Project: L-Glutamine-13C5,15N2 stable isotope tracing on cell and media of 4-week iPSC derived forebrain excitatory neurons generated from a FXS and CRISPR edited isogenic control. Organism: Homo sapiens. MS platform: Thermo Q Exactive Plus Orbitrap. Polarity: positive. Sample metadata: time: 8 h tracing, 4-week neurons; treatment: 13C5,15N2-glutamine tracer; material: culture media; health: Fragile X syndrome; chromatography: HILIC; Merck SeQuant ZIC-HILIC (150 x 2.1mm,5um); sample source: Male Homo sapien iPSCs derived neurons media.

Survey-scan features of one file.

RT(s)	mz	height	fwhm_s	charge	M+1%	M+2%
343	109.102	1.4e5	101	-	-	-
343	212.091	1.2e5	7	-	-	-
343	158.118	1.1e5	27	-	-	-
343	87.027	1.1e5	10	-	-	-
343	196.098	9.5e4	17	-	-	-
343	72.045	8.6e4	45	-	-	-
343	135.092	8.0e4	36	-	-	-
343	91.095	7.8e4	22	-	-	-
343	151.058	7.4e4	9	-	-	-
343	98.080	6.1e4	42	-	-	-
343	140.038	6.1e4	14	-	-	-
345	125.071	7.6e5	79	-	-	-
345	164.092	6.4e5	19	-	-	-
345	781.250	2.9e5	7	-	-	-
345	262.128	2.7e5	14	-	-	-
345	298.155	1.9e5	17	-	-	-
345	151.087	1.4e5	30	-	-	-
345	132.081	1.3e5	13	-	-	-
345	186.124	1.2e5	40	-	-	-
345	121.076	1.2e5	43	-	-	-
345	170.118	1.0e5	23	-	-	-
345	128.090	9.8e4	29	-	-	-
345	148.116	8.7e4	14	-	-	-
345	329.202	7.0e4	6	-	-	-
345	166.108	6.7e4	12	-	-	-
345	132.066	6.5e4	72	-	-	-
346	521.170	4.8e5	9	-	-	-
346	482.197	2.3e5	9	-	-	-
346	168.066	1.2e5	27	-	-	-
346	239.149	1.1e5	59	-	-	-
346	144.081	1.0e5	14	-	-	-
346	160.097	8.8e4	94	-	-	-
346	147.055	5.9e4	36	-	-	-
346	161.092	4.7e4	26	-	-	-
348	472.176	3.6e5	10	-	-	-
348	299.044	2.3e5	12	-	-	-
348	543.151	2.0e5	7	-	-	-
348	324.097	9.5e4	7	-	-	-
348	85.040	6.9e4	27	-	-	-
349	138.055	2.4e5	37	-	-	-
349	323.062	1.3e5	14	-	-	-
349	165.103	7.7e4	36	-	-	-
349	101.060	6.5e4	43	-	-	-
349	417.377	5.7e4	32	-	-	-
349	251.054	5.6e4	12	-	-	-
349	261.121	5.3e4	9	-	-	-
349	180.113	5.2e4	41	-	-	-
350	109.076	3.1e5	94	-	-	-
350	163.098	1.8e5	98	-	-	-
350	163.108	1.8e5	35	-	-	-
350	141.102	1.7e5	65	-	-	-
350	249.061	1.4e5	10	-	-	-
350	150.103	1.2e5	92	-	-	-
350	103.087	1.1e5	42	-	-	-
350	252.049	9.5e4	10	-	-	-
350	157.061	9.3e4	26	-	-	-
350	161.096	9.1e4	103	-	-	-
350	121.040	8.1e4	14	-	-	-
350	131.061	6.6e4	32	-	-	-
350	105.074	6.5e4	39	-	-	-
350	216.124	5.1e4	45	-	-	-
350	328.296	4.5e4	10	-	-	-
352	143.082	3.3e5	106	-	-	-
352	266.074	1.4e5	15	-	-	-
352	251.070	7.3e4	22	-	-	-
352	208.170	5.8e4	43	-	-	-
352	133.080	5.0e4	19	-	-	-
352	126.075	4.5e4	19	-	-	-
352	215.103	4.3e4	14	-	-	-
353	139.087	2.3e5	237	-	-	-
353	162.103	5.4e4	17	-	-	-
353	180.077	4.3e4	9	-	-	-
355	146.165	6.9e5	23	-	-	-
355	418.112	3.8e5	39	1	19	-
355	112.051	3.6e5	22	-	-	-
355	99.075	5.1e4	32	-	-	-
355	186.222	4.3e4	12	-	-	-
356	284.331	9.1e4	82	-	-	-
356	440.094	8.1e4	19	-	-	-
356	127.123	4.9e4	10	-	-	-
356	309.227	4.6e4	23	-	-	-
358	244.093	7.5e4	16	-	-	-
358	94.046	6.0e4	30	-	-	-
358	170.129	5.7e4	36	-	-	-
358	200.128	3.7e4	17	-	-	-
359	115.087	6.4e5	91	-	-	-
359	113.071	5.6e5	69	-	-	-
359	107.061	5.4e5	48	1	11	-
359	206.104	2.7e5	33	-	-	-
359	134.118	2.1e5	35	-	-	-
359	191.093	7.3e4	78	-	-	-
359	536.165	6.2e4	64	-	-	-
359	269.211	6.2e4	69	-	-	-
359	274.910	5.7e4	12	-	-	-
359	89.060	4.5e4	16	-	-	-
359	166.046	4.2e4	16	-	-	-
359	142.159	4.1e4	16	-	-	-
359	290.269	3.9e4	12	-	-	-
361	234.918	1.1e5	22	-	-	-
361	212.033	9.9e4	29	-	-	-
361	168.946	9.2e4	26	-	-	-
361	172.170	6.8e4	113	-	-	-
361	133.076	6.4e4	35	-	-	-
361	250.892	4.7e4	12	-	-	-
362	284.961	4.7e4	17	-	-	-
362	123.117	3.9e4	9	-	-	-
363	81.045	6.0e5	17	-	-	-
363	120.973	5.8e4	16	-	-	-
363	137.984	5.5e4	20	-	-	-
363	140.959	5.1e4	13	-	-	-
363	163.087	4.9e4	6	-	-	-
363	270.218	4.3e4	12	-	-	-
363	137.065	3.5e4	10	-	-	-
363	116.082	3.5e4	12	-	-	-
365	186.944	1.0e5	20	-	-	-
365	122.007	7.1e4	19	-	-	-
365	159.100	4.9e4	23	-	-	-
365	168.102	4.3e4	13	-	-	-
365	202.922	3.8e4	13	-	-	-
366	144.928	3.3e5	42	-	-	-
366	160.902	5.6e4	28	-	-	-
368	144.982	5.4e5	77	-	-	-
368	146.980	2.8e5	88	-	-	-
368	152.057	1.8e5	32	-	-	-
368	167.154	1.2e5	38	-	-	-
368	164.930	1.0e5	35	-	-	-
368	165.068	5.3e4	28	-	-	-
369	174.039	9.8e4	17	-	-	-
369	166.975	5.1e4	19	-	-	-
369	205.109	3.9e4	9	-	-	-
371	282.120	2.5e5	14	-	-	-
371	154.134	1.2e5	85	-	-	-
371	105.045	1.2e5	26	-	-	-
371	220.041	9.5e4	25	-	-	-
371	155.107	5.5e4	42	-	-	-
371	709.515	4.9e4	9	-	-	-
371	663.453	4.3e4	17	-	-	-
372	118.081	7.9e4	12	-	-	-
372	166.108	6.1e4	10	-	-	-
372	192.113	4.1e4	12	-	-	-
374	202.043	2.7e5	20	-	-	-
374	221.075	1.6e5	25	-	-	-
374	150.078	5.7e4	33	-	-	-
374	215.158	5.1e4	28	-	-	-
374	198.975	4.0e4	17	-	-	-
375	129.055	6.5e4	22	-	-	-
375	122.097	6.5e4	45	-	-	-
375	160.116	5.8e4	20	-	-	-
375	236.149	5.6e4	36	-	-	-
375	201.160	4.5e4	25	-	-	-
377	146.165	7.5e5	16	-	-	-
377	117.074	3.5e5	6	-	-	-
377	339.195	8.1e4	14	-	-	-
377	268.014	6.9e4	17	-	-	-
377	241.184	6.5e4	51	-	-	-
377	611.185	3.1e4	10	-	-	-
378	97.077	7.1e5	9	-	-	-
378	129.102	5.5e5	86	-	-	-
378	166.073	3.4e5	17	-	-	-
378	185.165	2.5e5	26	-	-	-
378	245.076	2.0e5	22	-	-	-
378	244.079	1.9e5	23	-	-	-
378	118.082	1.6e5	17	-	-	-
378	198.124	1.6e5	68	-	-	-
378	178.108	1.1e5	32	-	-	-
378	373.138	7.2e4	13	-	-	-
378	298.161	7.2e4	12	-	-	-
378	453.343	6.6e4	52	-	-	-
378	238.086	6.6e4	12	-	-	-
378	263.135	5.9e4	13	-	-	-
378	203.077	5.6e4	16	-	-	-
378	234.185	5.5e4	49	-	-	-
378	407.075	5.2e4	9	-	-	-
379	70.066	6.4e5	10	-	-	-
379	162.050	6.2e5	17	-	-	-
379	130.086	4.3e5	23	-	-	-
379	118.083	1.1e5	13	-	-	-
379	320.143	1.1e5	14	-	-	-
379	313.176	6.4e4	95	-	-	-
379	150.128	5.3e4	29	-	-	-
379	218.017	4.9e4	14	-	-	-
379	180.138	4.5e4	30	-	-	-
379	180.077	4.4e4	14	-	-	-
379	156.113	4.0e4	29	-	-	-
379	152.107	3.9e4	16	-	-	-
381	301.111	1.0e5	14	-	-	-
381	286.238	4.4e4	39	-	-	-
381	341.104	4.0e4	10	-	-	-
381	186.222	3.9e4	12	-	-	-
382	76.095	7.0e5	17	-	-	-
382	119.084	2.9e5	12	-	-	-
382	188.054	1.8e5	17	-	-	-
382	116.065	1.3e5	23	-	-	-
382	284.099	1.3e5	20	-	-	-
382	222.110	1.2e5	19	-	-	-
382	105.045	1.0e5	9	-	-	-
382	190.144	8.3e4	30	-	-	-
382	122.100	6.5e4	13	-	-	-
382	212.106	6.4e4	17	-	-	-
382	127.062	5.9e4	38	-	-	-
382	217.119	5.4e4	10	-	-	-
382	310.216	5.3e4	26	-	-	-
382	195.088	5.1e4	41	-	-	-
382	261.121	4.9e4	16	-	-	-
382	215.223	3.7e4	14	-	-	-
384	306.081	2.8e5	16	-	-	-
384	322.055	1.3e5	12	-	-	-
384	164.082	1.1e5	98	-	-	-
384	84.056	1.1e5	95	-	-	-
384	299.095	8.4e4	9	-	-	-
384	288.203	7.6e4	48	-	-	-
384	141.077	6.0e4	95	-	-	-
385	113.035	7.7e4	27	-	-	-
385	112.040	6.9e4	45	-	-	-
385	134.081	6.3e4	51	-	-	-
385	183.975	4.1e4	13	-	-	-
387	73.077	5.7e5	12	-	-	-
387	193.170	1.1e5	24	-	-	-
387	209.165	4.0e4	48	-	-	-
388	116.066	3.4e5	6	-	-	-
388	180.045	8.6e4	78	-	-	-
388	223.075	8.2e4	13	-	-	-
388	268.177	7.0e4	48	-	-	-
388	231.134	6.1e4	19	-	-	-
388	176.144	5.9e4	27	-	-	-
390	116.067	5.0e5	12	-	-	-
390	160.035	3.0e5	20	-	-	-
390	319.114	2.9e5	10	-	-	-
390	364.171	2.5e5	12	-	-	-
390	200.027	1.3e5	19	-	-	-
390	182.092	1.2e5	29	-	-	-
390	115.070	7.7e4	64	-	-	-
390	266.080	7.7e4	59	-	-	-
390	383.217	6.5e4	51	-	-	-
390	365.207	6.3e4	13	-	-	-
390	135.117	3.9e4	10	-	-	-
391	116.076	1.9e5	22	-	-	-
391	162.076	1.7e5	29	-	-	-
391	116.079	1.7e5	17	-	-	-
391	87.056	1.2e5	101	-	-	-
391	105.045	1.1e5	6	-	-	-
391	278.248	1.1e5	71	-	-	-
391	116.061	9.9e4	19	-	-	-
391	116.111	8.6e4	17	-	-	-
391	371.122	7.2e4	6	-	-	-
391	73.078	6.6e4	6	-	-	-
391	95.086	6.5e4	121	-	-	-
391	610.184	5.9e4	103	-	-	-
391	225.196	5.3e4	20	-	-	-
392	124.087	4.3e5	6	-	-	-
392	116.074	3.9e5	17	1	16	72
392	363.090	1.2e5	16	-	-	-
392	116.082	8.4e4	27	-	-	-
392	170.129	6.8e4	49	-	-	-
392	113.110	5.1e4	13	-	-	-
394	194.118	3.4e5	95	-	-	-
394	223.154	1.6e5	128	-	-	-
394	102.067	9.2e4	91	-	-	-
394	181.109	8.9e4	94	-	-	-
394	75.076	8.0e4	17	-	-	-
394	417.377	7.9e4	12	-	-	-
394	209.139	7.6e4	115	-	-	-
394	220.093	6.7e4	13	-	-	-
394	195.088	6.3e4	10	-	-	-
395	73.077	6.6e5	20	-	-	-
395	157.097	5.8e5	22	1	9	-
395	147.044	5.8e5	7	-	-	-
395	244.098	4.7e5	55	-	-	-
395	263.146	2.3e5	55	-	-	-
395	119.075	1.8e5	16	-	-	-
395	241.155	1.6e5	72	-	-	-
395	582.273	1.1e5	53	-	-	-
395	71.063	1.1e5	16	-	-	-
395	163.133	9.6e4	113	-	-	-
395	600.283	9.6e4	52	-	-	-
395	84.064	8.4e4	94	-	-	-
395	108.081	7.8e4	113	-	-	-
395	135.067	7.7e4	49	-	-	-
395	128.144	7.6e4	91	-	-	-
395	170.093	7.5e4	100	-	-	-
395	170.097	7.4e4	63	-	-	-
395	78.956	6.5e4	71	-	-	-
395	195.113	5.5e4	48	-	-	-
397	74.061	7.2e5	29	-	-	-
397	112.087	6.3e5	53	-	-	-
397	120.084	5.1e5	19	-	-	-
397	365.106	4.0e5	26	-	-	-
397	120.078	3.4e5	17	-	-	-
397	260.072	2.3e5	38	-	-	-
397	123.092	1.3e5	64	-	-	-
397	183.079	1.3e5	32	-	-	-
397	327.158	9.8e4	19	-	-	-
397	180.113	7.3e4	6	-	-	-
397	124.076	6.9e4	58	-	-	-
397	215.103	4.4e4	10	-	-	-
397	196.181	4.4e4	19	-	-	-
398	86.097	7.8e5	62	-	-	-
398	101.071	2.8e5	7	-	-	-
398	337.179	2.3e5	22	-	-	-
398	129.064	1.3e5	13	-	-	-
398	251.160	9.7e4	58	-	-	-
398	137.060	8.8e4	16	-	-	-
398	455.185	8.6e4	36	-	-	-
398	160.076	5.9e4	17	-	-	-
398	309.227	4.7e4	25	-	-	-
398	161.092	4.0e4	14	-	-	-
400	158.093	6.8e5	17	1	7	-
400	127.087	5.6e5	39	-	-	-
400	126.103	1.2e5	81	-	-	-
400	142.948	1.2e5	85	-	-	-
400	187.098	1.1e5	22	-	-	-
400	164.071	1.1e5	20	-	-	-
400	220.926	9.0e4	59	-	-	-
400	445.165	8.5e4	43	-	-	-
400	175.119	7.5e4	59	-	-	-
400	344.134	7.4e4	20	-	-	-
400	576.193	5.7e4	22	-	-	-
400	310.216	5.3e4	22	-	-	-
400	275.104	5.0e4	32	-	-	-
400	261.121	4.4e4	13	-	-	-
401	147.044	7.4e5	12	1	11	-
401	171.075	3.6e5	16	-	-	-
401	118.066	2.6e5	25	-	-	-
401	242.019	1.6e5	17	-	-	-
401	223.108	1.3e5	16	-	-	-
401	155.154	1.0e5	95	-	-	-
401	286.104	8.1e4	17	-	-	-
401	366.109	7.2e4	16	-	-	-
401	197.129	6.1e4	84	-	-	-
401	191.180	5.7e4	32	-	-	-
401	206.081	5.3e4	9	-	-	-
401	111.067	5.1e4	13	-	-	-
401	204.063	4.8e4	7	-	-	-
401	300.195	4.1e4	13	-	-	-
402	91.055	5.2e5	19	-	-	-
402	429.101	2.0e5	16	-	-	-
402	437.133	1.1e5	20	-	-	-
402	177.114	8.6e4	56	-	-	-
402	245.101	6.0e4	75	-	-	-
402	267.072	5.3e4	10	-	-	-
402	112.040	4.7e4	20	-	-	-
402	284.961	4.7e4	22	-	-	-
402	208.170	4.3e4	12	-	-	-
402	198.149	4.0e4	13	-	-	-
404	89.108	5.7e5	80	-	-	-
404	142.096	4.3e5	17	-	-	-
404	95.050	2.7e5	17	-	-	-
404	112.113	1.6e5	100	-	-	-
404	121.065	1.4e5	16	-	-	-
404	232.065	1.3e5	20	-	-	-
404	132.081	1.1e5	22	-	-	-
404	150.066	9.5e4	43	-	-	-
404	405.199	7.6e4	75	-	-	-
404	193.095	6.2e4	24	-	-	-
404	560.471	4.3e4	9	-	-	-
405	248.027	2.6e5	22	-	-	-
405	182.093	8.0e4	32	-	-	-
405	332.009	6.9e4	23	-	-	-
405	264.001	6.9e4	22	-	-	-
405	85.040	5.7e4	19	-	-	-
405	137.984	3.9e4	19	-	-	-
407	136.112	1.1e5	22	-	-	-
407	285.070	8.9e4	19	-	-	-
407	200.237	5.0e4	22	-	-	-
407	290.269	4.5e4	43	-	-	-
408	277.083	1.4e5	20	-	-	-
408	105.045	1.0e5	19	-	-	-
408	229.155	9.4e4	26	-	-	-
408	284.036	7.6e4	14	-	-	-
408	122.007	5.9e4	33	-	-	-
408	180.113	5.7e4	19	-	-	-
408	177.077	5.6e4	23	-	-	-
408	135.067	5.5e4	30	-	-	-
408	216.124	4.9e4	26	-	-	-
408	232.119	4.8e4	12	-	-	-
408	226.180	4.1e4	14	-	-	-
410	113.071	4.8e5	9	-	-	-
410	101.108	2.7e5	98	-	-	-
410	183.161	8.2e4	68	-	-	-
410	240.096	7.0e4	14	-	-	-
410	206.067	5.6e4	53	-	-	-
410	205.109	4.5e4	9	-	-	-
410	189.114	4.3e4	14	-	-	-
411	74.061	7.5e5	14	-	-	-
411	96.081	6.2e5	95	-	-	-
411	153.139	2.1e5	22	-	-	-
411	162.104	1.6e5	20	-	-	-
411	218.114	1.0e5	13	-	-	-
411	162.103	9.2e4	14	-	-	-
411	168.946	8.9e4	16	-	-	-
411	300.159	8.2e4	7	-	-	-
411	299.065	7.0e4	10	-	-	-
411	126.128	6.0e4	46	-	-	-
411	663.453	5.6e4	42	-	-	-
411	186.222	4.1e4	10	-	-	-
413	186.944	9.5e4	14	-	-	-
413	215.158	4.6e4	14	-	-	-
413	124.044	4.4e4	17	-	-	-
414	333.169	1.1e5	16	-	-	-
414	162.098	7.9e4	17	-	-	-
